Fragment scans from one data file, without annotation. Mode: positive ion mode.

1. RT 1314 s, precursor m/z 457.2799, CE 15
{"masses": [90.869, 156.873, 170.081, 214.965, 281.912, 430.372, 457.278],
 "heights": [4, 7, 6, 6, 6, 7, 100]}

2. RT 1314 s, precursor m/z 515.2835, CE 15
{"masses": [50.022, 51.015, 124.036, 127.886, 170.797, 172.068, 253.251, 318.901, 339.251, 347.767, 389.763, 400.061, 470.976, 515.283],
 "heights": [4, 4, 3, 4, 4, 4, 4, 4, 80, 4, 4, 3, 3, 100]}

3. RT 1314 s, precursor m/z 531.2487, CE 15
{"masses": [98.108, 163.011, 206.032, 337.149, 340.154, 355.218, 357.203, 373.227, 389.464, 398.013, 453.142, 485.061, 511.694, 531.248],
 "heights": [2, 2, 2, 7, 2, 3, 2, 3, 2, 2, 2, 2, 2, 100]}

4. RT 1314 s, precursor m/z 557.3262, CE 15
{"masses": [53.955, 107.906, 111.108, 128.928, 291.683, 306.961, 341.188, 376.361, 384.124, 405.145, 424.873, 455.788, 520.035, 557.326],
 "heights": [3, 3, 4, 3, 3, 3, 5, 6, 5, 5, 5, 6, 5, 100]}

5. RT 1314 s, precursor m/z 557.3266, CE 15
{"masses": [62.888, 91.858, 178.226, 207.964, 292.181, 333.147, 418.956, 437.867, 454.551, 557.326],
 "heights": [2, 4, 6, 4, 4, 4, 4, 4, 3, 100]}

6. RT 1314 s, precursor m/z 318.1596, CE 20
{"masses": [57.028, 126.091, 176.023, 180.102, 181.106, 206.929, 224.060, 225.796, 236.077, 239.243, 245.017, 254.200, 295.091, 309.260],
 "heights": [2, 4, 3, 100, 10, 3, 10, 2, 3, 3, 2, 3, 57, 3]}

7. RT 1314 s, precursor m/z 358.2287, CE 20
{"masses": [317.179, 335.190, 358.228],
 "heights": [1, 1, 100]}

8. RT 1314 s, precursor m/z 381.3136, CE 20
{"masses": [80.948, 145.101, 161.132, 177.127, 233.117, 255.212, 257.157, 278.157, 325.127, 359.116, 359.189, 363.304, 377.128, 381.315],
 "heights": [4, 3, 3, 4, 5, 2, 3, 5, 3, 6, 3, 4, 4, 100]}

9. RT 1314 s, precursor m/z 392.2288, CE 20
{"masses": [113.060, 214.918, 232.928, 250.938, 253.036, 282.854, 282.872, 303.190, 317.994, 346.399, 351.185, 369.159, 374.114, 375.111],
 "heights": [100, 7, 10, 5, 5, 5, 5, 5, 5, 5, 5, 6, 11, 17]}

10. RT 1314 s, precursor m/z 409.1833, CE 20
{"masses": [80.948, 82.945, 130.959, 150.130, 178.228, 198.952, 210.186, 220.935, 223.131, 232.928, 278.893, 340.863, 386.798, 409.183],
 "heights": [7, 3, 3, 3, 4, 3, 4, 4, 3, 3, 3, 3, 3, 100]}

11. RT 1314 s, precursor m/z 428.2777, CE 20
{"masses": [80.104, 98.882, 125.891, 175.962, 233.104, 295.018, 306.086, 314.994, 359.027, 387.041, 389.703, 405.162, 414.295, 428.278],
 "heights": [1, 2, 2, 2, 2, 2, 2, 2, 4, 4, 2, 2, 2, 100]}

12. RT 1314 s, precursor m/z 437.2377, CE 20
{"masses": [90.977, 99.127, 209.964, 214.918, 220.113, 220.935, 232.928, 279.699, 288.922, 373.050, 400.916, 414.041, 432.049, 437.236],
 "heights": [2, 1, 1, 1, 1, 5, 1, 1, 8, 1, 1, 3, 2, 100]}

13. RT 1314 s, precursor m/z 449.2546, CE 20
{"masses": [51.989, 145.080, 164.968, 190.877, 202.940, 237.954, 255.211, 272.010, 273.221, 275.120, 337.024, 376.770, 393.087, 449.254],
 "heights": [2, 4, 4, 4, 3, 3, 100, 4, 12, 4, 5, 4, 30, 24]}

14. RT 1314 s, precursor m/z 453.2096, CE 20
{"masses": [105.068, 112.976, 169.827, 195.905, 277.118, 282.906, 453.210],
 "heights": [3, 2, 3, 2, 8, 4, 100]}

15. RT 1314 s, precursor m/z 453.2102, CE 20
{"masses": [212.029, 236.759, 252.041, 402.037, 407.176, 453.210],
 "heights": [2, 2, 2, 2, 3, 100]}

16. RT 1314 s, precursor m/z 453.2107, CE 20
{"masses": [65.085, 78.069, 166.111, 179.172, 209.893, 215.896, 244.120, 253.039, 313.925, 313.961, 316.188, 353.132, 430.142, 453.211],
 "heights": [4, 3, 4, 4, 3, 4, 3, 4, 4, 4, 4, 4, 3, 100]}

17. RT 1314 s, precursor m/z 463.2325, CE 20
{"masses": [73.063, 75.974, 147.987, 165.886, 203.105, 282.905, 287.201, 295.152, 303.206, 333.718, 431.328, 441.956, 463.231],
 "heights": [2, 2, 3, 2, 3, 6, 100, 4, 3, 4, 4, 4, 20]}

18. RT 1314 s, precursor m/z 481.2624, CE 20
{"masses": [72.908, 162.960, 178.106, 192.863, 232.998, 282.906, 301.877, 306.724, 334.786, 350.892, 384.754, 434.868, 464.812, 481.263],
 "heights": [4, 4, 4, 4, 5, 6, 4, 4, 4, 7, 4, 4, 4, 100]}

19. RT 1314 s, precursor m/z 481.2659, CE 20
{"masses": [80.957, 178.225, 189.149, 265.059, 301.229, 301.876, 345.239, 364.727, 366.953, 391.311, 395.754, 434.865, 463.196, 481.263],
 "heights": [3, 6, 3, 3, 3, 3, 3, 3, 3, 3, 3, 4, 3, 100]}

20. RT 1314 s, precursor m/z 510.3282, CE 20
{"masses": [178.229, 218.997, 245.227, 246.756, 263.238, 281.248, 297.208, 299.259, 317.180, 335.191, 377.199, 391.181, 439.268, 456.333],
 "heights": [5, 4, 6, 4, 24, 53, 4, 100, 15, 7, 7, 9, 7, 4]}

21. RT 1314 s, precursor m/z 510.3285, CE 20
{"masses": [97.101, 175.963, 245.227, 263.237, 281.248, 284.191, 299.259, 301.724, 317.179, 322.733, 335.190, 377.200, 391.179, 457.279],
 "heights": [4, 4, 4, 18, 57, 4, 100, 4, 25, 4, 8, 9, 11, 4]}

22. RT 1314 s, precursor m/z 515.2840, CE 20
{"masses": [60.085, 156.904, 178.228, 193.117, 220.937, 229.182, 274.719, 284.065, 319.108, 321.172, 339.251, 370.259, 400.308, 515.283],
 "heights": [1, 1, 5, 1, 2, 2, 2, 2, 2, 3, 100, 2, 2, 36]}

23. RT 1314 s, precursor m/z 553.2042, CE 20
{"masses": [59.954, 152.927, 204.163, 250.737, 273.162, 340.692, 345.201, 359.149, 377.170, 379.999, 457.264, 481.451, 484.366, 553.200],
 "heights": [4, 4, 4, 4, 5, 4, 5, 5, 53, 4, 4, 5, 4, 100]}

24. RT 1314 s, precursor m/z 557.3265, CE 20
{"masses": [52.044, 153.118, 162.113, 194.926, 308.940, 335.222, 380.281, 410.977, 485.122, 557.326],
 "heights": [2, 3, 3, 3, 3, 8, 3, 3, 3, 100]}

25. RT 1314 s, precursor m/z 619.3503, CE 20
{"masses": [105.985, 155.899, 202.084, 215.809, 284.121, 315.169, 327.169, 366.676, 377.840, 418.793, 422.919, 460.838, 541.702, 619.348],
 "heights": [4, 5, 10, 4, 4, 100, 38, 5, 5, 4, 4, 5, 5, 25]}

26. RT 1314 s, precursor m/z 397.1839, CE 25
{"masses": [51.915, 102.004, 111.952, 116.900, 214.918, 232.929, 274.144, 341.836, 348.985, 372.433, 397.184],
 "heights": [2, 2, 2, 3, 3, 5, 3, 3, 3, 2, 100]}

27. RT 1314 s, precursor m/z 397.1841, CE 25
{"masses": [80.948, 138.832, 176.023, 193.055, 214.919, 220.136, 250.938, 316.804, 325.116, 338.086, 338.137, 342.066, 374.898, 397.184],
 "heights": [4, 3, 3, 3, 3, 3, 3, 3, 3, 3, 3, 3, 3, 100]}

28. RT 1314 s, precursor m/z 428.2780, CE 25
{"masses": [69.892, 101.914, 154.933, 162.022, 176.941, 287.905, 329.206, 359.028, 361.826, 369.030, 369.055, 380.197, 387.039, 428.278],
 "heights": [1, 1, 1, 2, 1, 1, 1, 3, 1, 1, 2, 1, 1, 100]}

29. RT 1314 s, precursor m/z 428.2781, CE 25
{"masses": [130.050, 162.022, 180.135, 195.857, 201.848, 222.085, 334.664, 340.225, 376.260, 428.278],
 "heights": [1, 1, 1, 1, 1, 1, 1, 1, 1, 100]}

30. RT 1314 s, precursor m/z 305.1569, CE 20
{"masses": [305.157],
 "heights": [100]}

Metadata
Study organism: Homo sapiens
Dataset: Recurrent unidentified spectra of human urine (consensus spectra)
